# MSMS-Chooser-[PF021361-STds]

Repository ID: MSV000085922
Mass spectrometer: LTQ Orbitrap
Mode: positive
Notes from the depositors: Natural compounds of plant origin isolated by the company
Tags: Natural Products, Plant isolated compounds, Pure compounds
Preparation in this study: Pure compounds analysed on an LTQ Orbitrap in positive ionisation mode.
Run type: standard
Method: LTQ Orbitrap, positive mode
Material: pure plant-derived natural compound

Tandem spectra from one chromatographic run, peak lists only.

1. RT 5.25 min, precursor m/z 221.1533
{"mz": [58.0184,61.0114,79.0217,84.9599,92.0060,111.0801,118.0925,122.9408,151.9529,152.9513,153.9679,154.9671,156.9461,165.0918,170.9619,180.9455,180.9842,198.9563,216.9671,221.1548],
 "int": [6,13,22,9,9,9,7,13,7,100,7,44,11,7,90,8,9,43,9,7]}

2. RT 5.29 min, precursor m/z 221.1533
{"mz": [51.0770,61.0113,79.0217,92.0122,111.0803,121.1198,122.9407,140.8761,148.1280,152.9514,153.9796,154.9672,156.9458,165.0905,168.9619,170.9618,180.9484,180.9840,191.1431,198.9571],
 "int": [4,7,21,16,8,6,19,6,5,100,5,36,13,7,7,71,7,5,7,38]}

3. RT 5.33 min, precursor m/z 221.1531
{"mz": [61.0112,66.0632,79.0217,111.0798,122.9407,150.9514,152.9514,154.9670,156.9461,170.9615,180.9836,198.9565],
 "int": [7,6,17,10,13,10,100,47,10,64,9,42]}

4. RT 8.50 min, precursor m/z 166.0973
{"mz": [56.9654,83.0242,83.9301,84.9600,102.9702,107.0600,113.9635,115.9640,116.9720,120.9806,124.0742,124.0868,125.0821,125.9638,125.9860,133.9743,138.9912,142.9667,143.9964,148.0865,159.9692,166.0968],
 "int": [2,3,2,100,20,3,2,6,3,8,5,24,5,2,2,5,3,22,6,2,2,10]}

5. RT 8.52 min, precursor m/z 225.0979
{"mz": [62.0189,101.9496,103.9483,113.9635,114.9478,115.9482,132.9586,133.9587,138.9644,155.9745,156.9747,157.9832,159.9684,165.0066,175.9937,177.9566,178.9569,179.0932,192.9108,200.9727,201.9729,220.9057],
 "int": [8,8,11,10,13,10,11,21,8,35,100,20,9,11,12,22,59,17,10,19,98,12]}
